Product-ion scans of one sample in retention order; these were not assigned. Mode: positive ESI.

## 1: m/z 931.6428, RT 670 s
Very strong [>50%] | 931.644
Medium [5-20%] | 184.071; 621.415; 737.492; 762.505
Weak [<5%] | 117.092; 234.176; 273.184; 505.324; 506.333; 564.380; 760.607; 761.588

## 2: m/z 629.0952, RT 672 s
Very strong [>50%] | 629.093
Medium [5-20%] | 447.291
Weak [<5%] | 233.171; 351.727; 438.280; 448.292; 496.832; 505.335; 525.354; 585.531; 621.418

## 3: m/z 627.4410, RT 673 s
Very strong [>50%] | 389.249; 624.030
Strong [20-50%] | 313.203; 380.243; 505.329; 525.347; 554.862; 621.422; 624.373; 624.414; 625.397

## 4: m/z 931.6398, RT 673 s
Very strong [>50%] | 931.640
Medium [5-20%] | 184.070; 389.257; 679.457; 762.504; 853.596
Weak [<5%] | 117.089; 157.123; 164.009; 175.133; 244.165; 305.985; 505.333; 563.362; 591.368; 599.507; 621.421; 719.467; 737.502; 763.513; 795.536

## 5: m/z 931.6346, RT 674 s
Very strong [>50%] | 931.635
Medium [5-20%] | 184.075; 762.504
Weak [<5%] | 157.126; 200.125; 215.144; 417.248; 447.292; 563.383; 621.416; 679.463; 737.515; 761.584; 763.509; 765.508; 795.533; 853.583; 929.646

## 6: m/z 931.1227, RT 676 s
Very strong [>50%] | 931.119
Medium [5-20%] | 87.045; 475.289; 533.329; 649.412; 762.507; 765.496
Weak [<5%] | 117.090; 164.011; 184.071; 186.122; 200.122; 359.205; 417.245; 505.335; 534.330; 591.365; 621.414; 621.482; 650.411; 707.474; 708.453; 760.603; 761.589; 763.497; 882.570; 928.646; 929.139

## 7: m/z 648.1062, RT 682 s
Very strong [>50%] | 264.268
Strong [20-50%] | 648.104
Medium [5-20%] | 252.269; 265.270; 282.281; 632.636
Weak [<5%] | 175.134; 264.196; 283.278; 292.301; 368.389; 467.310; 505.325; 614.625; 632.580; 633.632

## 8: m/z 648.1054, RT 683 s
Very strong [>50%] | 264.268
Strong [20-50%] | 648.105
Medium [5-20%] | 252.269; 265.270; 282.280; 632.630
Weak [<5%] | 253.276; 266.268; 283.281; 368.391; 380.248; 389.253; 467.302; 505.339; 602.629; 614.625; 615.628; 621.411; 633.643

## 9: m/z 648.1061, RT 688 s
Very strong [>50%] | 264.269
Strong [20-50%] | 648.104
Medium [5-20%] | 252.268; 265.273; 282.281; 632.631
Weak [<5%] | 186.124; 264.203; 283.284; 337.110; 368.394; 409.264; 438.295; 447.299; 525.345; 614.628; 621.417; 633.636; 634.642

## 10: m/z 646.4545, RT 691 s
Very strong [>50%] | 264.267
Strong [20-50%] | 282.279
Medium [5-20%] | 252.270; 265.272; 438.791; 632.638; 644.776
Weak [<5%] | 135.109; 157.119; 264.217; 283.284; 351.224; 368.383; 409.264; 447.286; 467.310; 563.375; 614.624; 643.439; 643.534; 643.618; 644.099; 644.437

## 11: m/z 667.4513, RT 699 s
Very strong [>50%] | 667.450
Medium [5-20%] | 438.284
Weak [<5%] | 380.246; 409.265; 438.790; 447.293; 467.810; 505.329; 533.330; 563.378

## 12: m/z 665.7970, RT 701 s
Very strong [>50%] | 311.297; 409.265; 651.432; 663.122
Strong [20-50%] | 117.090; 157.105; 380.235; 438.290; 447.276; 475.283; 505.327; 621.420; 662.445; 662.777; 662.959; 663.463

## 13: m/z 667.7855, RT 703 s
Very strong [>50%] | 667.786
Weak [<5%] | 117.092; 351.222; 380.246; 389.249; 409.264; 438.286; 438.788; 447.297; 467.307; 525.352; 621.413; 651.432; 651.766

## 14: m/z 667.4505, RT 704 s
Very strong [>50%] | 667.453
Weak [<5%] | 87.044; 117.087; 186.128; 380.251; 389.248; 409.264; 438.278; 438.784; 447.293; 496.325; 505.335; 621.427; 651.426

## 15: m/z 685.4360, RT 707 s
Very strong [>50%] | 685.435
Weak [<5%] | 665.455

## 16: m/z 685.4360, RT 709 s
Very strong [>50%] | 685.436

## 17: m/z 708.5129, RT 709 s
Very strong [>50%] | 495.266; 551.328; 607.391; 663.453
Strong [20-50%] | 496.267; 552.333; 608.395; 664.456
Medium [5-20%] | 439.204; 553.339; 609.398; 665.459
Weak [<5%] | 440.202; 497.272; 554.334; 607.256; 610.403; 663.305; 666.460; 708.515

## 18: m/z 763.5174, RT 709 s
Very strong [>50%] | 101.071; 184.074
Medium [5-20%] | 185.076; 760.585; 761.592
Weak [<5%] | 102.074; 120.967; 125.000; 164.008; 186.078; 459.248; 551.320; 599.507; 607.394; 621.486; 622.490; 719.459; 763.514

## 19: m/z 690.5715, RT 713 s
Very strong [>50%] | 690.571
Strong [20-50%] | 687.124; 687.464
Medium [5-20%] | 115.964; 155.142; 411.348; 433.327; 439.377; 440.376; 461.354; 467.416; 489.396; 495.447; 517.424; 545.460; 686.783; 687.802; 688.138; 688.455; 688.798
Weak [<5%] | 412.351; 468.403; 551.502

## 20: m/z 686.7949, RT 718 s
Very strong [>50%] | 411.350; 439.378; 686.800
Strong [20-50%] | 127.112; 412.353; 461.367; 467.403; 495.441; 523.476
Medium [5-20%] | 95.084; 383.309; 384.321; 433.321; 440.394; 468.410; 489.392; 496.328; 496.444; 505.340; 517.423; 518.427; 545.449

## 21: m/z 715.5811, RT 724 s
Very strong [>50%] | 715.583
Medium [5-20%] | 411.343
Weak [<5%] | 412.346; 433.332; 459.347; 465.391; 521.452; 573.485; 712.426

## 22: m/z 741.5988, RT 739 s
Very strong [>50%] | 741.594
Strong [20-50%] | 599.498
Medium [5-20%] | 97.100; 437.360; 459.336; 600.505; 605.559; 606.547

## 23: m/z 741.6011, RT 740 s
Very strong [>50%] | 741.599
Medium [5-20%] | 437.367; 438.364; 459.355; 599.499; 605.545; 625.519

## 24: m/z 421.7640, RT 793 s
Very strong [>50%] | 163.016; 184.073
Strong [20-50%] | 86.097; 125.000; 131.000; 140.985; 169.013; 174.990; 181.025; 185.010; 189.005; 191.001; 199.026; 201.010; 203.020; 334.168
Medium [5-20%] | 81.074; 142.998; 149.007; 154.994; 157.015; 165.019; 166.064; 167.037; 171.031; 176.986; 179.012; 187.006; 193.024; 199.003; 215.956; 225.040; 240.102; 258.001; 335.159; 337.166

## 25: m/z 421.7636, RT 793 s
Very strong [>50%] | 125.000; 163.015; 184.073; 189.005; 335.166
Strong [20-50%] | 86.098; 154.998; 157.017; 169.015; 174.989; 181.029; 185.009; 191.002; 201.007; 203.022; 334.170; 337.167
Medium [5-20%] | 95.088; 102.091; 131.000; 140.987; 155.017; 164.021; 165.003; 170.997; 176.987; 183.028; 187.005; 199.000; 199.024; 205.020; 258.007; 336.169; 339.223; 353.183; 357.227

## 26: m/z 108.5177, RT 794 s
Very strong [>50%] | 57.938; 88.004; 97.011; 99.950; 101.948; 106.016

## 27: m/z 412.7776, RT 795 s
Very strong [>50%] | 337.205
Strong [20-50%] | 319.196; 338.208; 355.216
Medium [5-20%] | 86.097; 125.000; 163.015; 181.025; 184.074; 339.219; 340.224; 341.240; 357.228; 359.248
Weak [<5%] | 98.986; 109.102; 132.997; 136.931; 136.999; 154.941; 180.958; 198.969; 210.968; 216.977; 228.979; 311.295; 317.180; 320.197; 321.208; 323.228; 335.187; 341.205; 342.246; 356.217; 360.250; 365.235

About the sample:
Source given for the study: food metagenome
Mass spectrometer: maXis
Preparation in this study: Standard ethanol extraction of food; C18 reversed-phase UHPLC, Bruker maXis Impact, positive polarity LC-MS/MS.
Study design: Untargeted LC-MS/MS metabolomics of a plate of diverse complex food samples from the Global FoodOmics project. Each run is a different food item extracted with ethanol; no treatment comparison is designed.
Run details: extract: ethanol; material: food; method: C18 RP-UHPLC, positive polarity, maXis Impact; food item: fava bean from veggie dish
Title: GFOP - Food - Plate9 complex
